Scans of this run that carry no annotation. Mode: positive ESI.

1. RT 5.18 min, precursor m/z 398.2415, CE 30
398.1037 / 1
398.1315 / 1
398.2410 / 100
398.3505 / 1
398.3778 / 1

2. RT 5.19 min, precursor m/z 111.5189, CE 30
42.0338 / 28
69.9938 / 12
70.9917 / 5
78.9990 / 100
79.9967 / 41
83.9968 / 35
84.9944 / 11
88.0042 / 62
89.0020 / 23
91.0089 / 12
93.0019 / 5
93.9995 / 2
97.0093 / 3
97.9999 / 8
98.9613 / 2
98.9974 / 4
100.0138 / 11
101.0113 / 2

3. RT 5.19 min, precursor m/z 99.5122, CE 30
58.0290 / 66
69.0335 / 100
72.0444 / 55
82.0657 / 46
96.0567 / 37

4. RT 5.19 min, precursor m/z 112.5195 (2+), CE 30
70.9914 / 5
79.9966 / 51
80.4977 / 3
80.9953 / 6
84.9944 / 11
89.0019 / 43
89.5031 / 3
90.0006 / 5
91.5046 / 100
92.0055 / 9
92.5032 / 13
93.9998 / 2
98.0072 / 2
98.9976 / 3
100.5098 / 72
101.0110 / 10
101.5086 / 9
112.5191 / 10
117.9595 / 14
132.5310 / 6
135.9698 / 8
140.9754 / 9
158.9860 / 2

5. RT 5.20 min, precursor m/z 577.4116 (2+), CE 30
121.1015 / 4
123.1167 / 4
124.0058 / 4
131.0705 / 3
133.0860 / 32
135.1175 / 3
149.1331 / 3
175.0965 / 2
177.1118 / 12
265.0450 / 5
265.2563 / 2
309.2787 / 100
310.2818 / 16
334.2407 / 8
335.2452 / 7
352.2502 / 8
353.2556 / 5
432.1801 / 3
559.4582 / 3
829.4382 / 5

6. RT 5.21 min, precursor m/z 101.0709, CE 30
59.0604 / 100
60.0444 / 13
101.0710 / 36

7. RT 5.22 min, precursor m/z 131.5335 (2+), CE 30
69.9936 / 3
78.9989 / 15
86.0964 / 32
88.0042 / 14
90.5069 / 96
91.0089 / 6
91.5046 / 11
99.5122 / 77
100.0140 / 4
100.5098 / 8
111.0201 / 100
111.5218 / 9
112.0178 / 11
115.9640 / 4
131.5334 / 9
133.9746 / 3
138.9800 / 4

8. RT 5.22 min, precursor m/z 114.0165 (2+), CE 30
68.0494 / 16
69.0698 / 4
72.9902 / 5
80.9954 / 7
81.4973 / 4
81.9952 / 35
86.0602 / 13
86.0716 / 3
86.9931 / 5
90.0009 / 12
90.5019 / 8
91.0005 / 46
92.5034 / 9
93.0047 / 13
93.5032 / 82
94.0043 / 7
95.9981 / 3
96.0442 / 7
100.0056 / 2
101.5083 / 12
102.0105 / 18
102.5085 / 95
103.0098 / 8
114.0165 / 100
121.9568 / 10
121.9666 / 3
122.5241 / 2
133.5300 / 3
134.0309 / 3
134.5302 / 12
137.9676 / 2
139.9674 / 8
143.9760 / 3
144.9731 / 7
162.9848 / 2
196.4458 / 2

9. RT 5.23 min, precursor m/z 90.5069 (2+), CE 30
44.0495 / 100
44.0724 / 3
53.2887 / 3
67.7006 / 3
68.8728 / 4
101.1046 / 3
107.2829 / 4
122.3224 / 3
123.1731 / 4
142.8348 / 4
158.4507 / 3

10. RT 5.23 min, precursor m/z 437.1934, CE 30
303.1204 / 2
437.1931 / 100

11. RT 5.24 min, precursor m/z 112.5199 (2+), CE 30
55.0178 / 3
70.9913 / 5
79.9966 / 48
80.4973 / 4
80.9953 / 6
84.9944 / 12
89.0019 / 33
89.5026 / 2
90.0007 / 7
91.5046 / 100
92.0059 / 8
92.5033 / 16
93.9996 / 3
98.9975 / 3
100.5099 / 65
101.0111 / 7
101.5086 / 11
112.5191 / 9
117.9595 / 15
132.5308 / 5
135.9700 / 9
140.9753 / 9
158.9858 / 2

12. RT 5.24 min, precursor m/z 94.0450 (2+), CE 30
42.7069 / 3
54.0338 / 6
62.0238 / 28
62.5253 / 2
65.5133 / 2
71.0291 / 40
71.5296 / 7
73.5318 / 51
74.0327 / 6
82.0139 / 4
82.5371 / 76
83.0380 / 12
94.0451 / 100
106.9025 / 3
114.5582 / 10
115.0600 / 3
115.6666 / 2

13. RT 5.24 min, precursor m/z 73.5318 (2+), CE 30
41.1320 / 13
42.6560 / 12
46.0652 / 69
56.0494 / 100
57.0335 / 31
70.7826 / 12
86.7982 / 13
116.7718 / 13

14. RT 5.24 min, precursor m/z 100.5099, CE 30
59.0604 / 100
60.0444 / 14

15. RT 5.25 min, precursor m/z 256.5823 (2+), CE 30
69.0700 / 3
81.0698 / 3
83.0854 / 2
95.0857 / 4
97.1011 / 3
107.0855 / 33
108.0885 / 2
109.1010 / 2
115.9641 / 3
119.0855 / 3
121.1010 / 3
135.0804 / 100
136.0840 / 8
155.9955 / 4
172.9744 / 8
175.0893 / 2
181.0166 / 3
202.9847 / 3
203.1798 / 3
209.0103 / 10
215.8889 / 4
221.1891 / 2
227.0205 / 2
232.0256 / 4
233.8996 / 9
237.0416 / 2
244.0124 / 3
250.0370 / 4
251.0221 / 4
265.0363 / 4
269.0315 / 2
292.0480 / 3
337.0587 / 2

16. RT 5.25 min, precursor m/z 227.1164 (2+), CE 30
55.0542 / 5
57.0699 / 6
67.0543 / 3
69.0699 / 7
71.0856 / 21
81.0699 / 6
83.0856 / 6
86.0965 / 10
95.0857 / 6
99.0805 / 15
100.1121 / 100
109.1011 / 3
153.0210 / 11
170.9945 / 4
171.0317 / 4
174.9904 / 3
185.0107 / 7
186.0904 / 4
188.5932 / 3
189.0053 / 5
194.0471 / 10
197.5981 / 5
198.0051 / 4
199.0262 / 6
206.6037 / 5
209.1649 / 36
212.0216 / 8
218.1096 / 3
227.1150 / 3
255.0888 / 5
265.1094 / 3
273.0991 / 3
281.1048 / 4
283.1203 / 6
296.1161 / 5
371.1724 / 4

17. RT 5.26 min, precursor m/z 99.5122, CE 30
58.0290 / 100
69.0336 / 84
72.0444 / 55
82.0651 / 71

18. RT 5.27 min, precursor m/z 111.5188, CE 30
42.0338 / 27
69.9936 / 11
70.9918 / 4
78.9990 / 100
79.9967 / 34
83.9968 / 32
84.9945 / 14
88.0043 / 54
89.0019 / 23
91.0089 / 12
93.0019 / 5
97.9999 / 9
98.9977 / 3
100.0142 / 10

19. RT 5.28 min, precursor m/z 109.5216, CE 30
42.0338 / 20
68.9934 / 12
77.0011 / 7
77.9987 / 100
82.9965 / 7
86.0062 / 4
87.0040 / 66
89.0083 / 61
90.0086 / 5
98.0136 / 24
99.0137 / 4

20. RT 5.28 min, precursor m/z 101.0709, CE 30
59.0604 / 100
60.0444 / 14
101.0710 / 39

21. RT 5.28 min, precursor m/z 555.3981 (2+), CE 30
131.0704 / 3
133.0860 / 41
135.1174 / 2
177.1116 / 9
309.2787 / 100
310.2829 / 13
313.2759 / 6
785.4139 / 4

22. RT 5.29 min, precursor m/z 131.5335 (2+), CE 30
69.9936 / 4
78.9989 / 15
83.9968 / 2
86.0964 / 35
88.0042 / 13
89.0019 / 2
90.5069 / 96
91.0089 / 6
91.5046 / 10
99.5122 / 73
100.0141 / 4
100.5098 / 9
111.0202 / 100
111.5218 / 9
112.0178 / 10
115.9641 / 4
131.5334 / 10
133.9746 / 3
138.9800 / 4

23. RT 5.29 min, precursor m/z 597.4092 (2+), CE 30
133.0860 / 46
134.0896 / 4
140.9946 / 4
149.1329 / 3
155.0703 / 5
162.0769 / 2
177.1118 / 13
178.1171 / 3
195.1234 / 3
239.1486 / 2
261.1347 / 3
279.2309 / 8
280.2347 / 4
283.1755 / 9
284.1789 / 5
309.2787 / 100
310.2827 / 13
323.2564 / 3
324.2628 / 4

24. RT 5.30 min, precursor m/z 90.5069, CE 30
44.0495 / 100
49.0443 / 3
88.0044 / 3

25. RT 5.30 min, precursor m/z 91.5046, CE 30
44.0493 / 98
45.0528 / 85
89.0022 / 100

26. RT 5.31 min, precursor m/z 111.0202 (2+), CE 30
69.9936 / 6
78.9990 / 44
79.9966 / 4
83.9968 / 14
88.0043 / 27
89.0020 / 2
90.5069 / 100
91.0091 / 5
91.5047 / 7
97.9998 / 3
99.5122 / 70
100.0139 / 5
100.5100 / 6
111.0202 / 62
115.9642 / 13
131.5336 / 4
133.9745 / 6
138.9801 / 9

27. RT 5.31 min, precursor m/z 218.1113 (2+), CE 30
55.0543 / 19
57.0699 / 31
67.0541 / 23
69.0699 / 100
71.0855 / 16
81.0699 / 35
87.0806 / 15
95.0855 / 30
116.9721 / 20
120.5302 / 16
129.5358 / 14
135.9263 / 31
139.9879 / 29
141.0431 / 15
153.5534 / 18
154.0163 / 23
155.0409 / 26
160.5616 / 14
162.5582 / 14
169.5665 / 26
170.9956 / 20
174.0670 / 16
176.9536 / 19
181.0747 / 21
185.0100 / 25
189.0056 / 20
197.5976 / 19
198.0058 / 43
199.0264 / 19
209.1053 / 18
212.0206 / 21
216.0172 / 40
218.1084 / 42
226.0370 / 15
239.0329 / 32
261.0630 / 15

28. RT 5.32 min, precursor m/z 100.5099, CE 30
59.0604 / 100
60.0445 / 12

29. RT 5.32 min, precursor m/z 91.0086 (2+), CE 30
44.0497 / 100
57.9244 / 92
58.3115 / 86
152.9888 / 95

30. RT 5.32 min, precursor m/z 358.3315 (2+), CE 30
81.0697 / 1
88.0757 / 1
115.9641 / 4
117.9596 / 5
156.9905 / 1
158.9855 / 1
286.3110 / 3
312.3265 / 6
317.8110 / 1
340.3189 / 1
358.3315 / 100

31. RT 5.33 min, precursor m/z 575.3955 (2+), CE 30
121.1013 / 3
123.1170 / 8
133.0860 / 29
135.1171 / 4
149.1325 / 2
155.0708 / 5
177.1124 / 8
188.1060 / 2
239.2372 / 3
263.2373 / 4
309.2789 / 100
310.2822 / 13
311.2942 / 2
334.2399 / 5
352.2513 / 4

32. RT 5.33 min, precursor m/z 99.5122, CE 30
43.0015 / 38
58.0290 / 100
69.0336 / 78
83.0856 / 45

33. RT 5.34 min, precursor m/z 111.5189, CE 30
42.0338 / 22
69.9937 / 12
70.9917 / 4
78.9989 / 100
79.9967 / 34
83.9967 / 30
84.9945 / 13
88.0042 / 53
89.0019 / 23
91.0088 / 10
93.0021 / 4
97.9997 / 9
98.9975 / 3
100.0143 / 6

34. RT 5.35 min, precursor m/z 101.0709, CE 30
59.0604 / 100
60.0444 / 13
101.0711 / 38

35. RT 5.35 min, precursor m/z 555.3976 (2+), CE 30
121.1012 / 3
131.0699 / 2
133.0859 / 35
135.1169 / 2
177.1123 / 11
226.9410 / 3
265.2521 / 2
309.2788 / 100
310.2826 / 15
311.2903 / 2
313.2740 / 5
785.4122 / 8
829.4354 / 2

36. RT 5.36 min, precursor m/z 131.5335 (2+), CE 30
69.9936 / 4
78.9989 / 15
79.9966 / 2
83.9967 / 2
86.0964 / 38
88.0042 / 14
90.5069 / 97
91.0088 / 6
91.5046 / 11
99.5122 / 76
100.0140 / 5
100.5098 / 9
111.0202 / 100
111.5219 / 9
112.0178 / 12
115.9640 / 4
131.5334 / 9
133.9746 / 3
138.9800 / 4

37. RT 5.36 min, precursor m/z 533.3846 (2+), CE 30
119.0858 / 4
121.1016 / 3
131.0706 / 3
133.0860 / 39
175.0952 / 2
177.1123 / 12
265.2514 / 3
309.2789 / 100
310.2823 / 14
741.3883 / 2

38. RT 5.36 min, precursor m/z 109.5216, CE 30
42.0338 / 19
68.9934 / 12
77.0012 / 7
77.9987 / 100
82.9966 / 7
86.0063 / 5
87.0040 / 60
89.0082 / 59
90.0082 / 6
98.0136 / 27
99.0131 / 2

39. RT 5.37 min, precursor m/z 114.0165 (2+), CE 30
68.0494 / 16
69.0697 / 3
72.9905 / 5
80.9953 / 5
81.4971 / 3
81.9952 / 34
86.0602 / 11
86.0715 / 4
86.9927 / 4
90.0005 / 7
90.5027 / 5
91.0006 / 42
92.5032 / 11
93.0049 / 22
93.5032 / 69
94.0032 / 5
96.0443 / 6
100.0055 / 3
100.9960 / 3
101.5086 / 12
102.0104 / 11
102.5085 / 85
103.0096 / 6
111.5136 / 6
114.0166 / 100
119.9569 / 3
121.9568 / 8
133.5307 / 4
134.0309 / 3
134.5302 / 16
135.0306 / 4
139.9676 / 7
143.9751 / 4
144.9727 / 7
220.5407 / 2
226.9382 / 7

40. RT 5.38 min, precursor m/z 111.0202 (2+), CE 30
69.9936 / 6
78.9990 / 46
79.9966 / 4
83.9968 / 14
88.0043 / 27
89.0017 / 2
90.5070 / 100
91.0089 / 6
91.5046 / 11
97.9996 / 3
99.5122 / 68
100.0141 / 5
100.5097 / 5
111.0202 / 62
115.9641 / 13
131.5337 / 5
133.9748 / 6
138.9801 / 8
156.9911 / 2

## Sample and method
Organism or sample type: Lacticaseibacillus casei
Acquired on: Thermo Orbitrap Exploris 120
Time: 2 hours
Genotype: evolved strain
Method: positive ion mode, reversed phase
Material: bacterial cells
Dose: 1.5 mM
Treatment: hydrogen peroxide oxidative stress
Medium: MRS
Title: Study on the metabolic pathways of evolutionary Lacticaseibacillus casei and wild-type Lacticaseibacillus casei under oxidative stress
